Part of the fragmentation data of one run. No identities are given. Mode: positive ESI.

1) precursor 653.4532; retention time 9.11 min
abundant (above 30% of base peak): 337.1032
less abundant (5-30%): 338.1074 651.3300 651.4751
low abundance (below 5%): 650.3954 651.3860 651.4432

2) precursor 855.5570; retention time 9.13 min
abundant (above 30% of base peak): 855.5552
less abundant (5-30%): 99.1186 184.0770 283.2598 327.2272 851.4429 852.5819 853.4487 853.5352 853.5970

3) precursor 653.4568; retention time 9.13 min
abundant (above 30% of base peak): 337.1027
less abundant (5-30%): 338.1049 651.3383 651.4152 653.4581
low abundance (below 5%): 203.1284 339.1077 651.4694

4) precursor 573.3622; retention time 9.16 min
abundant (above 30% of base peak): 257.0277
less abundant (5-30%): 167.0338 183.0296 211.0235 239.0200 258.0308 313.2760 365.1352 571.3530 571.3959

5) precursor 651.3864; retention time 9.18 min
abundant (above 30% of base peak): 278.9883 337.1035
less abundant (5-30%): 207.0061 232.9841 279.9955 296.9965 335.0529 338.1071 409.1260 521.2444

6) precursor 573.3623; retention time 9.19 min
abundant (above 30% of base peak): 171.0284 211.0233 257.0276
less abundant (5-30%): 139.0385 165.0195 183.0273 193.0101 239.0164 243.0113 258.0340

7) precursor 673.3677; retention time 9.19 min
abundant (above 30% of base peak): 407.2010 673.3723
less abundant (5-30%): 184.0738 279.1202 408.2087 543.2305 617.3037 618.3089 671.4651
low abundance (below 5%): 259.0727

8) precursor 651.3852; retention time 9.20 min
abundant (above 30% of base peak): 278.9886 337.1031
less abundant (5-30%): 232.9849 250.9911 279.9881 296.9997 335.0497 338.1109 409.1257 649.4218

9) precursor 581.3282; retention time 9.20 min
abundant (above 30% of base peak): 581.3269
less abundant (5-30%): 267.1530 305.1389 407.1980 451.2347 479.2601 480.2697 481.2611 525.2687 579.4352

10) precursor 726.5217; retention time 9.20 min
abundant (above 30% of base peak): 117.0928 175.1314 233.1731 291.2205 361.2726 723.4826
less abundant (5-30%): 364.2574 505.3304 621.4251 724.5345

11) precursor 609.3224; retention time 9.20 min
abundant (above 30% of base peak): 607.3387
less abundant (5-30%): 147.1211 159.1137 251.1275 283.2572 395.3597 551.2772 552.2875 553.2534 609.3217

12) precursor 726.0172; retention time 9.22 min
abundant (above 30% of base peak): 117.0911 175.1311 186.1235 233.1763 291.2140 361.2736 389.2534 621.4207 723.4756 726.0144

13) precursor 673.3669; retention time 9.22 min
abundant (above 30% of base peak): 407.2031 673.3663
less abundant (5-30%): 279.1247 333.1328 408.2027 487.1609 543.2261 617.2996
low abundance (below 5%): 252.1306 379.1405

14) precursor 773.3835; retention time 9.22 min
abundant (above 30% of base peak): 184.0735 773.3750
less abundant (5-30%): 185.0793 315.0898 360.9939 484.2983 487.1756 527.2385 725.4656 770.5953

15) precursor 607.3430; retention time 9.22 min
abundant (above 30% of base peak): 607.3461
less abundant (5-30%): 223.0197 271.0082 283.1735 305.1684 365.1338 549.2610 551.2753 605.3352 605.4433

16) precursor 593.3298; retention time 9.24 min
abundant (above 30% of base peak): 257.0310 537.2639 593.3292
less abundant (5-30%): 139.1115 167.0329 183.0252 199.1331 258.0320 481.2062 538.2612

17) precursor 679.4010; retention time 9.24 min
abundant (above 30% of base peak): 337.1031 365.1343 679.4013
less abundant (5-30%): 89.0607 184.0758 338.1076 366.1389 677.4061 677.4308
low abundance (below 5%): 677.4678

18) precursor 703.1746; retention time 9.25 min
abundant (above 30% of base peak): 184.0733
less abundant (5-30%): 117.0907 175.1315 339.2901 365.1395 540.4585 541.4610 542.4405 543.4397 701.4454

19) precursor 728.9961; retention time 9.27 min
abundant (above 30% of base peak): 728.9983
less abundant (5-30%): 175.1330 186.1235 233.1765 339.2888 447.2904 505.3331 679.4596 726.0232 726.5143

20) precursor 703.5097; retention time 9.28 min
abundant (above 30% of base peak): 184.0731
less abundant (5-30%): 117.0915 175.1297 233.1744 339.2831 540.4650 541.4622 542.4343 701.4482 701.5155

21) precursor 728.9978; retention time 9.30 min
abundant (above 30% of base peak): 175.1312 184.0710 186.1230 728.9960
less abundant (5-30%): 291.2150 389.2498 447.2895 563.3715 621.4261 679.4506

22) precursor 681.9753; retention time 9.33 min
abundant (above 30% of base peak): 271.0804 365.1328 366.1360 401.2122 679.3997 680.3989
less abundant (5-30%): 133.0844 253.0709 337.1055 345.1541

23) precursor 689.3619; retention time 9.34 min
abundant (above 30% of base peak): 184.0698 423.1936 479.2591 497.2672 545.3115 687.4111 687.4955 689.3639
less abundant (5-30%): 349.1794 549.4844

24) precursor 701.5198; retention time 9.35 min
abundant (above 30% of base peak): 184.0737 540.4628
less abundant (5-30%): 117.0910 175.1324 215.1449 233.1714 339.2892 541.4622 699.4572 701.5105

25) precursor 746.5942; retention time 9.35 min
abundant (above 30% of base peak): 184.0725
less abundant (5-30%): 227.1282 406.1716 445.1767 447.2931 483.3691 603.5317 605.5477 606.5573 746.6001

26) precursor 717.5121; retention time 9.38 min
abundant (above 30% of base peak): 184.0728 575.4980 576.5107
less abundant (5-30%): 115.0808 175.1346 277.2105 393.1150 427.2253 577.5140 717.5045

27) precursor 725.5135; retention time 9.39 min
abundant (above 30% of base peak): 157.1211 173.1173 175.1348 291.2137 361.2733 364.2558 621.3143 722.3791 723.3923 723.4669

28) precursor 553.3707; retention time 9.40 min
abundant (above 30% of base peak): 553.3698
less abundant (5-30%): 153.0574 163.1078 204.0725 321.1465 399.3073 495.2606 498.4114 550.4805 551.6346

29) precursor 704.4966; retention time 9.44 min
abundant (above 30% of base peak): 184.0721
less abundant (5-30%): 117.0918 175.1310 321.0587 339.2877 365.1346 424.1320 701.4585 702.5305 704.4991

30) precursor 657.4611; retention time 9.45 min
abundant (above 30% of base peak): 311.2917
less abundant (5-30%): 125.0971 213.1102 228.1282 586.4337 597.3662 621.4487 639.4366 654.4583 654.5111

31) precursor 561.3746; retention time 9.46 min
abundant (above 30% of base peak): 561.3734
less abundant (5-30%): 95.0864 105.0721 125.0910 127.0771 139.0021 249.1061 263.1818 313.0619 451.2563

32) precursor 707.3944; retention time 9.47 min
abundant (above 30% of base peak): 184.0741 705.3784 705.4528 707.3912
less abundant (5-30%): 175.1371 361.1606 365.1359 476.2395 649.3185 704.5397

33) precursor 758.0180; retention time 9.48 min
abundant (above 30% of base peak): 184.0725 758.0206
less abundant (5-30%): 117.0909 157.1232 185.0770 244.1648 389.2483 447.2896 755.5389 756.0408

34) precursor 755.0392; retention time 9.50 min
abundant (above 30% of base peak): 117.0904 157.1219 175.1315 184.0735 186.1238 233.1750 291.2178 389.2487 447.2944 505.3304

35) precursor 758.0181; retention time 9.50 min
abundant (above 30% of base peak): 117.0917 184.0729 233.1740 758.0199
less abundant (5-30%): 175.1330 186.1231 389.2491 447.2911 563.3716 755.5460

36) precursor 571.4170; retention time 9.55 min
abundant (above 30% of base peak): 571.4184
less abundant (5-30%): 97.1029 123.0884 135.0863 166.1028 184.1483 217.1923 269.1486 554.4387 569.4346

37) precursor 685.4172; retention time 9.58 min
abundant (above 30% of base peak): 227.1266 295.0053 415.2276 483.3673
less abundant (5-30%): 171.1001 189.1121 313.0142 397.2193 484.3653 653.4588

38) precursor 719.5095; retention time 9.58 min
abundant (above 30% of base peak): 310.9957 329.0170 337.1021 395.1326 397.2242 469.2089 497.2749 525.2676 599.3426 717.4589

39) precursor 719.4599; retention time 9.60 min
abundant (above 30% of base peak): 719.4676
less abundant (5-30%): 184.0711 264.9985 283.0065 301.0177 311.0024 329.0171 337.1053 367.1363 423.1990

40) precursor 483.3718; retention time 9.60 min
abundant (above 30% of base peak): 483.3721
less abundant (5-30%): 95.0842 215.0912 219.1372 309.2644 326.2492 333.2826 351.3027 481.2743 481.3751

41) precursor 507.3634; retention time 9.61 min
abundant (above 30% of base peak): 507.3665
less abundant (5-30%): 105.0347 110.0596 113.0995 137.1348 314.2623 341.3035 348.3267 397.2595 400.2997

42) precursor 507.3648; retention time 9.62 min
abundant (above 30% of base peak): 507.3648
less abundant (5-30%): 109.1137 135.1178 183.1191 195.1002 365.1401 449.3168 489.3168 505.3346 505.3748

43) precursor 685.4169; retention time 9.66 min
abundant (above 30% of base peak): 249.0003 267.0136 295.0077 297.0222 315.0341
less abundant (5-30%): 223.0206 225.0382 313.0145 379.1342 397.2172

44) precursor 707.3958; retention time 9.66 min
abundant (above 30% of base peak): 315.0335 707.3967
less abundant (5-30%): 184.0718 225.0357 297.0228 365.1325 371.0935 577.2571 651.3337 653.3494

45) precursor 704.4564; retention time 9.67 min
abundant (above 30% of base peak): 184.0743 295.0066 297.0228 313.0198 315.0340
less abundant (5-30%): 223.0250 267.0120 333.0375 369.0808 371.0971

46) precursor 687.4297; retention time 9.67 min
abundant (above 30% of base peak): 297.0239 315.0329
less abundant (5-30%): 223.0251 225.0354 251.0160 295.0077 298.0300 313.0154 371.0970 687.4304

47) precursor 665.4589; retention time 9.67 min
abundant (above 30% of base peak): 665.4574
less abundant (5-30%): 477.3547 505.3554 663.4094 663.4766
low abundance (below 5%): 83.0865 125.0976 211.0906 267.1232 409.2115

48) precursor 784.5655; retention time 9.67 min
abundant (above 30% of base peak): 184.0721 782.5681
less abundant (5-30%): 175.1338 186.1221 233.1769 291.2122 302.7062 389.2527 447.2938 781.5692

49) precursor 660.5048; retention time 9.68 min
abundant (above 30% of base peak): 125.0968 227.1268 313.2726 369.2274 387.2373 625.4619
less abundant (5-30%): 107.0868 189.1102 626.4769 657.4818

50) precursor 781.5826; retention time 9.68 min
abundant (above 30% of base peak): 157.1230 175.1304 184.0740 291.2171 779.4512
less abundant (5-30%): 117.0927 186.1237 233.1767 465.3436 465.3615

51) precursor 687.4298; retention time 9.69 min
abundant (above 30% of base peak): 297.0226 315.0335
less abundant (5-30%): 223.0198 225.0373 251.0169 269.0278 295.0071 298.0307 301.0194 687.4290

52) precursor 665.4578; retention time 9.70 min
abundant (above 30% of base peak): 599.4238 663.4081 663.4741 665.4557
less abundant (5-30%): 151.1143 365.1344 477.3544 505.3463 600.4355 621.4083

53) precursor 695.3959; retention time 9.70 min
abundant (above 30% of base peak): 693.4516 695.3954
less abundant (5-30%): 117.0877 177.1108 295.1898 313.0172 399.2281 419.2133 593.3337 639.3224

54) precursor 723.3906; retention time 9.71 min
abundant (above 30% of base peak): 723.3905
less abundant (5-30%): 337.1042 667.3279
low abundance (below 5%): 333.0369 413.2664 611.2657 612.2677 668.3275 721.4130 721.5010

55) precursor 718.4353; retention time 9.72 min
abundant (above 30% of base peak): 323.1471 397.2216 423.2007
less abundant (5-30%): 184.0719 237.0048 239.0924 295.1502 367.1370 424.2038 497.2700

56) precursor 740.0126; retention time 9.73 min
abundant (above 30% of base peak): 413.2624 737.4056
less abundant (5-30%): 215.1655 251.1310 262.1705 397.3911 414.2725 600.4400 601.5212 737.4846

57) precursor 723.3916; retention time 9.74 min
abundant (above 30% of base peak): 337.1021 723.3923
less abundant (5-30%): 184.0700 413.2710 621.3298 667.3295 721.4117
low abundance (below 5%): 283.2600 333.0377 361.2758

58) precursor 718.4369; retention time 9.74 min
abundant (above 30% of base peak): 184.0735 310.9983 323.1476 325.1992 367.1376 393.2961 423.2009 424.2026
less abundant (5-30%): 295.1502 329.0152

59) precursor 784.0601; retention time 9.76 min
abundant (above 30% of base peak): 117.0917 157.1215 175.1338 184.0735 186.1222 215.1435 233.1725 244.1649 291.2182 784.0577

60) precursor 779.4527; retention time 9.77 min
abundant (above 30% of base peak): 117.0905 175.1332 233.1725 779.4547
less abundant (5-30%): 115.0744 137.1096 157.1211 184.0688 389.2524 447.2960

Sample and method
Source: Homo sapiens
Instrument: maXis
Study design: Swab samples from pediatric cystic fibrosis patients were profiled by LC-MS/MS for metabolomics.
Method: maXis LC-MS/MS
Clinical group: pediatric cystic fibrosis
Study: Pediatric CF samples
Keywords: Cystic fibrosis, pediatric
